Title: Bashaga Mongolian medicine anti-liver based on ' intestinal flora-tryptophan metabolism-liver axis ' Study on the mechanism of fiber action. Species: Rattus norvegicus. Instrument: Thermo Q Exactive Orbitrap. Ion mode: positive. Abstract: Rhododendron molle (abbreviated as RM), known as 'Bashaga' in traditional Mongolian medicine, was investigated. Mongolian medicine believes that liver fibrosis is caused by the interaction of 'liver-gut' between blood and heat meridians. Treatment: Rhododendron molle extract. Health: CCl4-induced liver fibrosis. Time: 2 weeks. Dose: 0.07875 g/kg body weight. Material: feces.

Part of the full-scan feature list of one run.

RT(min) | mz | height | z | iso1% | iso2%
5.10 | 339.232 | 5.9e5 | - | - | -
5.10 | 358.228 | 5.8e5 | - | - | -
5.10 | 305.186 | 4.9e5 | - | - | -
5.10 | 461.236 | 4.2e5 | - | - | -
5.10 | 130.065 | 3.6e5 | - | - | -
5.10 | 439.254 | 2.6e5 | - | - | -
5.10 | 123.049 | 2.4e5 | - | - | -
5.10 | 251.164 | 2.0e5 | - | - | -
5.10 | 446.280 | 1.9e5 | - | - | -
5.14 | 256.263 | 8.2e5 | - | - | -
5.14 | 165.091 | 4.8e5 | - | - | -
5.14 | 114.017 | 4.6e5 | - | - | -
5.14 | 225.029 | 3.0e5 | - | - | -
5.14 | 199.988 | 2.4e5 | - | - | -
5.14 | 214.253 | 2.2e5 | - | - | -
5.18 | 459.348 | 1.9e6 | 1 | 28 | -
5.18 | 482.330 | 1.8e6 | 1 | 28 | -
5.18 | 499.339 | 7.0e5 | - | - | -
5.18 | 445.256 | 4.4e5 | - | - | -
5.18 | 480.353 | 4.0e5 | - | - | -
5.18 | 299.091 | 3.8e5 | - | - | -
5.18 | 263.135 | 3.0e5 | - | - | -
5.18 | 477.358 | 2.9e5 | - | - | -
5.18 | 464.320 | 2.8e5 | - | - | -
5.18 | 280.235 | 2.2e5 | - | - | -
5.18 | 323.258 | 2.2e5 | - | - | -
5.21 | 122.547 | 1.7e6 | - | - | -
5.21 | 480.315 | 1.1e6 | 1 | 45 | -
5.21 | 457.366 | 6.2e5 | - | - | -
5.21 | 382.331 | 6.0e5 | - | - | -
5.21 | 330.300 | 6.0e5 | - | - | -
5.21 | 171.985 | 3.8e5 | - | - | -
5.21 | 164.067 | 3.6e5 | - | - | -
5.21 | 382.222 | 3.0e5 | - | - | -
5.21 | 502.324 | 2.5e5 | - | - | -
5.21 | 205.122 | 2.4e5 | - | - | -
5.21 | 261.221 | 2.2e5 | - | - | -
5.21 | 381.262 | 2.2e5 | - | - | -
5.21 | 488.286 | 1.9e5 | - | - | -
5.25 | 413.374 | 2.0e6 | - | - | -
5.25 | 318.688 | 7.2e5 | 2 | 45 | -
5.25 | 405.312 | 6.1e5 | - | - | -
5.25 | 319.304 | 2.4e5 | - | - | -
5.29 | 256.300 | 1.8e6 | - | - | -
5.29 | 286.274 | 1.5e6 | 1 | 18 | -
5.29 | 313.237 | 1.3e6 | - | - | -
5.29 | 393.315 | 5.5e5 | 1 | 35 | -
5.29 | 190.050 | 3.4e5 | - | - | -
5.29 | 121.029 | 2.0e5 | - | - | -
5.32 | 407.331 | 2.4e6 | 1 | 32 | -
5.32 | 228.196 | 1.7e6 | - | - | -
5.32 | 489.321 | 1.6e6 | 1 | 31 | -
5.32 | 517.316 | 1.5e6 | 1 | 30 | -
5.32 | 123.041 | 1.1e6 | - | - | -
5.32 | 593.332 | 9.5e5 | 1 | 34 | -
5.32 | 311.698 | 9.4e5 | 2 | 24 | -
5.32 | 207.174 | 8.6e5 | - | - | -
5.32 | 461.362 | 8.0e5 | - | - | -
5.32 | 193.159 | 6.6e5 | - | - | -
5.32 | 250.178 | 5.6e5 | - | - | -
5.32 | 309.279 | 4.9e5 | - | - | -
5.32 | 395.331 | 4.9e5 | - | - | -
5.32 | 477.321 | 4.3e5 | - | - | -
5.32 | 413.342 | 4.2e5 | - | - | -
5.32 | 325.696 | 3.9e5 | - | - | -
5.32 | 259.206 | 3.3e5 | - | - | -
5.32 | 422.313 | 3.2e5 | - | - | -
5.32 | 245.190 | 3.1e5 | - | - | -
5.32 | 441.283 | 2.8e5 | - | - | -
5.32 | 423.361 | 2.4e5 | - | - | -
5.32 | 173.982 | 2.2e5 | - | - | -
5.32 | 389.320 | 2.0e5 | - | - | -
5.36 | 500.343 | 2.6e6 | 1 | 27 | -
5.36 | 353.230 | 2.5e6 | 1 | 18 | -
5.36 | 280.263 | 2.3e6 | 1 | 21 | -
5.36 | 295.227 | 2.0e6 | 1 | 21 | -
5.36 | 485.325 | 2.0e6 | 1 | 28 | -
5.36 | 433.331 | 1.7e6 | - | - | -
5.36 | 298.274 | 1.7e6 | 1 | 18 | -
5.36 | 363.300 | 1.4e6 | - | - | -
5.36 | 489.357 | 1.1e6 | 1 | 35 | -
5.36 | 184.003 | 8.3e5 | - | - | -
5.36 | 453.300 | 7.3e5 | - | - | -
5.36 | 435.325 | 6.2e5 | - | - | -
5.36 | 483.315 | 5.1e5 | - | - | -
5.36 | 505.296 | 5.1e5 | - | - | -
5.36 | 482.348 | 4.1e5 | - | - | -
5.36 | 200.230 | 2.8e5 | - | - | -
5.36 | 132.531 | 2.2e5 | - | - | -
5.39 | 268.263 | 2.3e6 | 1 | 17 | -
5.39 | 366.311 | 1.6e6 | - | - | -
5.39 | 277.667 | 1.0e6 | 2 | 39 | -
5.39 | 103.508 | 4.6e5 | - | - | -
5.39 | 409.257 | 4.2e5 | - | - | -
5.39 | 208.039 | 2.7e5 | - | - | -
5.39 | 393.297 | 1.9e5 | - | - | -
5.43 | 474.357 | 1.4e6 | 1 | 25 | -
5.43 | 404.327 | 1.2e6 | - | - | -
5.43 | 295.190 | 1.1e6 | - | - | -
5.43 | 441.300 | 8.9e5 | - | - | -
